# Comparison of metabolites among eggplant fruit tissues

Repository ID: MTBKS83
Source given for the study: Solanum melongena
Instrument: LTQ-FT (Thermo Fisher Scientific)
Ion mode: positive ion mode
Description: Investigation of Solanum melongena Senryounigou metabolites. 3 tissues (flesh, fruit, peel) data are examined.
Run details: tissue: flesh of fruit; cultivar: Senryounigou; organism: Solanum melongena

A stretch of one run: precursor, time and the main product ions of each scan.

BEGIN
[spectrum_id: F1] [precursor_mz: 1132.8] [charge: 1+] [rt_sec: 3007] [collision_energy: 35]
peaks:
- mass=1101.5, height=100
- mass=1102.4, height=5
END

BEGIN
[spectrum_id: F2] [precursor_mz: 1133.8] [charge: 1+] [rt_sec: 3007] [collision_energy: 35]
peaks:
- mass=1100.9, height=6
- mass=1101.5, height=100
- mass=1102.6, height=51
END

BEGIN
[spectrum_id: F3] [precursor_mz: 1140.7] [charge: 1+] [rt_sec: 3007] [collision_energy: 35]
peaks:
- mass=1010.6, height=6
- mass=1081.6, height=100
- mass=1082.6, height=62
- mass=1083.7, height=28
- mass=1084.7, height=7
- mass=1121.6, height=38
- mass=1122.7, height=23
- mass=1123.7, height=9
END

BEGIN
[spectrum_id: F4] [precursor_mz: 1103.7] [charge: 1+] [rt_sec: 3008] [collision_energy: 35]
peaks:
- mass=339.3, height=8
- mass=391.4, height=7
- mass=485.4, height=10
- mass=486.4, height=9
- mass=504.4, height=4
- mass=536.3, height=5
- mass=607.4, height=12
- mass=608.3, height=5
- mass=632.3, height=8
- mass=647.3, height=18
- mass=648.3, height=12
- mass=665.4, height=100
- mass=666.4, height=43
- mass=667.4, height=7
- mass=745.5, height=8
- mass=859.6, height=6
- mass=875.5, height=5
- mass=892.4, height=13
- mass=893.4, height=6
- mass=1043.5, height=33
- mass=1044.5, height=22
- mass=1045.6, height=5
- mass=1083.7, height=22
- mass=1084.7, height=15
- mass=1085.7, height=7
END

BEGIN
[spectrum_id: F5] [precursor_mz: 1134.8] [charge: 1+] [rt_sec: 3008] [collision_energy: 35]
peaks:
- mass=1101.6, height=100
- mass=1102.6, height=80
- mass=1103.5, height=21
END

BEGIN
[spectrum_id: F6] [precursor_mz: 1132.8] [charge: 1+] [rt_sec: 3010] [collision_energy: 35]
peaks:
- mass=1043.3, height=4
- mass=1101.4, height=100
END

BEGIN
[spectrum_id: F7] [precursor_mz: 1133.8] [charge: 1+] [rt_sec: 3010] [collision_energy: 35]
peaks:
- mass=1101.4, height=100
- mass=1102.5, height=49
END

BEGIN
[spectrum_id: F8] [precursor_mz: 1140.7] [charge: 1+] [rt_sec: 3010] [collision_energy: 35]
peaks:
- mass=1010.7, height=4
- mass=1081.6, height=100
- mass=1082.7, height=51
- mass=1083.7, height=20
- mass=1084.6, height=7
- mass=1121.7, height=41
- mass=1122.7, height=25
- mass=1123.7, height=8
END

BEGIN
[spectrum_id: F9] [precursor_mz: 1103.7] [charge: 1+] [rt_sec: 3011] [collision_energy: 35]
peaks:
- mass=339.2, height=5
- mass=485.3, height=14
- mass=486.3, height=12
- mass=487.3, height=4
- mass=536.4, height=5
- mass=598.5, height=4
- mass=607.3, height=11
- mass=632.4, height=4
- mass=647.4, height=21
- mass=648.4, height=10
- mass=665.4, height=100
- mass=666.4, height=34
- mass=667.3, height=7
- mass=859.4, height=5
- mass=891.8, height=7
- mass=892.5, height=11
- mass=893.4, height=6
- mass=1043.5, height=34
- mass=1044.5, height=19
- mass=1083.6, height=23
- mass=1084.6, height=14
- mass=1085.7, height=8
END

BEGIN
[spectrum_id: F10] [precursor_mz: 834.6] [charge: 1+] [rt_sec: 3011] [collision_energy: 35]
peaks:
- mass=243.3, height=9
- mass=261.4, height=19
- mass=313.3, height=52
- mass=317.4, height=8
- mass=318.3, height=8
- mass=335.5, height=27
- mass=336.3, height=7
- mass=352.5, height=7
- mass=434.5, height=6
- mass=465.4, height=7
- mass=487.2, height=7
- mass=539.3, height=47
- mass=540.5, height=11
- mass=561.4, height=25
- mass=562.2, height=8
- mass=573.4, height=100
- mass=574.5, height=38
- mass=579.1, height=6
- mass=591.3, height=47
- mass=592.3, height=33
- mass=745.4, height=12
- mass=764.6, height=8
- mass=781.1, height=10
- mass=782.3, height=17
- mass=799.5, height=41
- mass=800.6, height=9
- mass=817.2, height=56
- mass=818.2, height=10
END

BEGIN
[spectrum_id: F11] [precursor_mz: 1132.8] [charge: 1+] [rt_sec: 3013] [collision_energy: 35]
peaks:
- mass=1101.4, height=100
END

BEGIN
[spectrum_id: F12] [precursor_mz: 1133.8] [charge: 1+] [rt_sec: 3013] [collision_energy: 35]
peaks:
- mass=1101.5, height=100
- mass=1102.5, height=52
END
